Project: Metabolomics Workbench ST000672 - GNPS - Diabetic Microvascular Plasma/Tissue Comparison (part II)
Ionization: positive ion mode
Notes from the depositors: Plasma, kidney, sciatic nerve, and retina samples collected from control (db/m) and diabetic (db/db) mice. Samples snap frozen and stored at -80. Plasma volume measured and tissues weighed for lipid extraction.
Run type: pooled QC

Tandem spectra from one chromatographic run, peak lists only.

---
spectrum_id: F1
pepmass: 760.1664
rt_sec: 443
ms2:
- [184.074, 10000]
- [185.076, 518]
- [758.163, 240]

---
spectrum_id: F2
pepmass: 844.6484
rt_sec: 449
ms2:
- [184.074, 359]
- [264.270, 149]
- [282.281, 486]
- [300.291, 179]
- [424.378, 175]
- [628.605, 210]
- [646.617, 856]
- [664.624, 5918]
- [682.636, 10000]
- [784.523, 145]
- [785.548, 312]
- [786.596, 2805]

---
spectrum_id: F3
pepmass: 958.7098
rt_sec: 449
ms2:
- [262.255, 475]
- [264.268, 111]
- [313.277, 160]
- [353.039, 120]
- [354.036, 81]
- [586.599, 203]
- [598.593, 590]
- [599.504, 1904]
- [616.602, 2957]
- [634.623, 527]
- [664.630, 91]
- [740.523, 579]
- [778.658, 1399]
- [788.638, 84]
- [796.657, 246]
- [796.689, 87]
- [810.600, 110]
- [898.616, 112]
- [900.655, 106]
- [940.710, 3232]
- [955.626, 191]
- [958.703, 10000]

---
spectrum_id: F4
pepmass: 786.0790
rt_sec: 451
ms2:
- [86.097, 112]
- [125.000, 333]
- [184.074, 10000]
- [185.076, 179]
- [767.650, 338]
- [783.135, 107]
- [784.109, 100]

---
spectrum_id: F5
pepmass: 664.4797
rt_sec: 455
ms2:
- [327.077, 292]
- [328.083, 209]
- [383.141, 648]
- [384.143, 524]
- [439.203, 1102]
- [440.205, 2083]
- [495.262, 2717]
- [496.268, 7231]
- [551.326, 1766]
- [552.332, 7451]
- [607.389, 1137]
- [608.394, 10000]
- [646.615, 137]

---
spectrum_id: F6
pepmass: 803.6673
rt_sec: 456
ms2:
- [125.000, 53]
- [184.074, 2372]
- [264.268, 53]
- [282.280, 90]
- [283.284, 57]
- [300.292, 76]
- [301.296, 51]
- [318.301, 56]
- [413.267, 59]
- [605.608, 187]
- [622.615, 289]
- [623.618, 1704]
- [640.625, 656]
- [641.628, 3584]
- [785.653, 257]
- [801.097, 82]
- [803.666, 10000]

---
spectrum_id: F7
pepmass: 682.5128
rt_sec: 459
ms2:
- [385.147, 100]
- [440.205, 190]
- [441.208, 232]
- [495.263, 187]
- [496.267, 858]
- [497.269, 1068]
- [552.331, 741]
- [553.335, 1382]
- [608.392, 594]
- [609.397, 3022]
- [664.465, 312]
- [665.461, 10000]

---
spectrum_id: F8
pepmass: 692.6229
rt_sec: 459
ms2:
- [100.112, 1811]
- [184.071, 2399]
- [259.242, 596]
- [354.342, 1255]
- [387.289, 656]
- [551.518, 1566]
- [577.524, 712]
- [657.613, 570]
- [674.646, 9471]
- [690.421, 584]
- [692.623, 10000]

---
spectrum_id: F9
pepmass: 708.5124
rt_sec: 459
ms2:
- [88.118, 70]
- [124.997, 69]
- [184.074, 92]
- [383.142, 97]
- [439.184, 78]
- [439.207, 299]
- [495.267, 1925]
- [551.328, 2532]
- [575.510, 89]
- [607.395, 3804]
- [663.452, 6816]
- [708.508, 10000]

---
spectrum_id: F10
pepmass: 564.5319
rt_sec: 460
ms2:
- [55.025, 156]
- [81.073, 189]
- [120.979, 173]
- [174.987, 694]
- [175.151, 139]
- [262.246, 850]
- [280.264, 10000]
- [282.285, 3278]
- [361.191, 4563]
- [547.384, 3810]

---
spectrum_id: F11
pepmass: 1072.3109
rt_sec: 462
ms2:
- [281.053, 395]
- [341.024, 446]
- [355.071, 1390]
- [371.093, 657]
- [429.090, 629]
- [445.118, 386]
- [446.118, 485]
- [446.131, 367]
- [492.377, 523]
- [503.119, 487]
- [630.635, 529]
- [631.613, 561]
- [664.444, 695]
- [681.498, 648]
- [793.679, 524]
- [811.692, 371]
- [955.714, 345]
- [973.718, 793]
- [1012.706, 592]
- [1037.265, 419]
- [1037.291, 499]
- [1072.304, 10000]

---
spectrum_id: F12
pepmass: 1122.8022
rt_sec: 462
ms2:
- [264.267, 504]
- [313.272, 150]
- [327.175, 163]
- [385.274, 2287]
- [524.162, 572]
- [600.596, 171]
- [600.619, 221]
- [618.623, 4254]
- [623.504, 10000]
- [636.627, 814]
- [695.506, 132]
- [732.591, 284]
- [780.676, 663]
- [798.689, 551]
- [942.733, 798]
- [942.782, 230]
- [960.732, 372]
- [1087.751, 577]
- [1104.779, 5101]
- [1105.693, 133]
- [1105.742, 1239]
- [1105.793, 200]

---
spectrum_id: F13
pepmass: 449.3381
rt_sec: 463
ms2:
- [59.063, 7544]
- [162.941, 379]
- [419.313, 2250]
- [449.341, 10000]

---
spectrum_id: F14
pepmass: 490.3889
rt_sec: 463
ms2:
- [55.058, 321]
- [83.089, 535]
- [83.100, 113]
- [100.114, 7837]
- [149.025, 113]
- [279.163, 103]
- [391.273, 183]
- [490.391, 10000]

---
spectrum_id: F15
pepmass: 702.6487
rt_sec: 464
ms2:
- [59.063, 877]
- [59.071, 247]
- [184.071, 2106]
- [185.074, 384]
- [262.258, 235]
- [266.281, 177]
- [313.263, 673]
- [339.292, 2112]
- [364.244, 138]
- [364.263, 311]
- [390.276, 72]
- [392.313, 287]
- [561.514, 754]
- [561.536, 258]
- [561.567, 515]
- [626.604, 816]
- [702.654, 10000]

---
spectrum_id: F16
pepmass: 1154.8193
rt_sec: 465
ms2:
- [264.273, 179]
- [265.273, 163]
- [630.616, 219]
- [631.617, 469]
- [632.625, 788]
- [633.640, 414]
- [648.624, 798]
- [649.628, 1486]
- [650.635, 2871]
- [666.653, 175]
- [667.638, 242]
- [668.653, 3301]
- [811.690, 195]
- [812.686, 256]
- [830.718, 168]
- [974.735, 609]
- [974.768, 271]
- [992.760, 776]
- [1119.794, 825]
- [1136.790, 5625]
- [1137.807, 1157]
- [1154.806, 10000]

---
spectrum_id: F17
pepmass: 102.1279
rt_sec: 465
ms2:
- [53.005, 55]
- [57.074, 81]
- [58.069, 330]
- [59.903, 100]
- [60.048, 5078]
- [60.084, 3101]
- [61.071, 72]
- [72.089, 52]
- [74.098, 264]
- [102.130, 10000]

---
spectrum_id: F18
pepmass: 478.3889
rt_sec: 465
ms2:
- [88.114, 10000]
- [395.272, 1172]
- [401.243, 197]
- [418.322, 201]
- [426.345, 609]
- [478.388, 7427]

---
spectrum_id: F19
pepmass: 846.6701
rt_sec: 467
ms2:
- [184.074, 2015]
- [185.078, 243]
- [648.634, 220]
- [661.615, 172]
- [666.639, 379]
- [684.652, 1030]
- [787.670, 597]
- [788.671, 10000]

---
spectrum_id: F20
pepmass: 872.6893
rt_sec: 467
ms2:
- [184.074, 1821]
- [185.075, 132]
- [813.693, 643]
- [814.686, 10000]

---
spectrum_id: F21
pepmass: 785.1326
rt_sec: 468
ms2:
- [184.073, 3860]
- [252.269, 594]
- [264.269, 4114]
- [265.272, 1129]
- [282.283, 758]
- [574.581, 216]
- [574.591, 303]
- [575.598, 173]
- [586.593, 1642]
- [587.591, 944]
- [587.616, 284]
- [588.610, 175]
- [604.602, 4421]
- [605.607, 4131]
- [622.621, 817]
- [623.622, 914]
- [643.608, 137]
- [726.528, 146]
- [734.575, 293]
- [766.656, 10000]
- [767.658, 9194]
- [767.724, 250]

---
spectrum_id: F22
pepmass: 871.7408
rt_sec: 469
ms2:
- [184.073, 1713]
- [795.675, 108]
- [813.683, 10000]
- [871.737, 1196]

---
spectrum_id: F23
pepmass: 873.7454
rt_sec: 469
ms2:
- [184.074, 1140]
- [185.076, 302]
- [186.083, 105]
- [786.581, 146]
- [786.612, 146]
- [814.625, 159]
- [814.682, 905]
- [815.682, 10000]
- [835.666, 184]

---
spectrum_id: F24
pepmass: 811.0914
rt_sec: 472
ms2:
- [146.982, 196]
- [184.073, 4479]
- [252.266, 187]
- [262.255, 739]
- [264.269, 2838]
- [282.278, 218]
- [587.610, 173]
- [612.603, 1568]
- [626.582, 908]
- [627.588, 5425]
- [628.583, 317]
- [630.617, 5025]
- [631.620, 702]
- [648.623, 639]
- [670.595, 199]
- [750.574, 588]
- [751.579, 8675]
- [752.579, 1233]
- [787.682, 312]
- [792.670, 10000]
- [793.677, 2225]
- [808.090, 181]

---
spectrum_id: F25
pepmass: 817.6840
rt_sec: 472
ms2:
- [184.074, 1888]
- [185.076, 157]
- [186.078, 148]
- [636.627, 89]
- [637.630, 493]
- [654.640, 196]
- [655.643, 1204]
- [759.572, 159]
- [799.672, 179]
- [815.076, 51]
- [817.681, 10000]

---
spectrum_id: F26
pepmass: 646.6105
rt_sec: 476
ms2:
- [228.184, 200]
- [250.254, 331]
- [262.253, 4009]
- [264.268, 558]
- [270.230, 203]
- [280.263, 509]
- [293.225, 324]
- [294.228, 542]
- [295.235, 346]
- [311.237, 721]
- [312.240, 1167]
- [313.244, 630]
- [330.253, 196]
- [331.256, 176]
- [385.277, 308]
- [386.278, 884]
- [387.283, 1038]
- [598.586, 352]
- [610.589, 995]
- [611.532, 2505]
- [628.602, 10000]
- [629.541, 5801]

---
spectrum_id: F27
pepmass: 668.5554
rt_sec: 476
ms2:
- [100.115, 141]
- [129.061, 161]
- [131.086, 139]
- [141.070, 120]
- [147.119, 188]
- [266.292, 566]
- [293.226, 242]
- [385.274, 10000]
- [604.615, 331]
- [608.465, 199]
- [632.640, 203]
- [650.624, 498]
- [650.651, 858]
- [650.698, 103]
- [651.531, 1271]
- [651.552, 258]

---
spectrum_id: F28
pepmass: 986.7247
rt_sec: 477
ms2:
- [219.174, 134]
- [262.252, 223]
- [341.304, 307]
- [360.200, 113]
- [614.614, 71]
- [626.624, 152]
- [627.530, 3965]
- [644.633, 1135]
- [662.645, 104]
- [662.671, 53]
- [768.553, 1790]
- [806.684, 656]
- [824.698, 254]
- [968.736, 1436]
- [986.722, 10000]

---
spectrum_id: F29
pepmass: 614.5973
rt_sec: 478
ms2:
- [313.274, 1118]
- [314.277, 1750]
- [315.282, 1101]
- [339.289, 714]
- [340.292, 2163]
- [341.296, 1272]
- [577.514, 247]
- [578.519, 260]
- [579.526, 10000]
- [597.533, 623]

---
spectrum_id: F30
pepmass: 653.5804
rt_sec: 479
ms2:
- [59.063, 4410]
- [79.056, 614]
- [147.123, 671]
- [159.120, 1047]
- [201.160, 784]
- [251.166, 658]
- [269.214, 680]
- [293.223, 1184]
- [293.240, 1065]
- [297.285, 715]
- [311.238, 10000]
- [329.257, 1756]
- [354.270, 1041]
- [355.293, 782]
- [356.284, 1566]
- [379.270, 1077]
- [381.299, 2430]
- [385.283, 1085]
- [548.472, 2590]
- [576.501, 1660]
- [635.512, 697]
- [635.541, 1718]
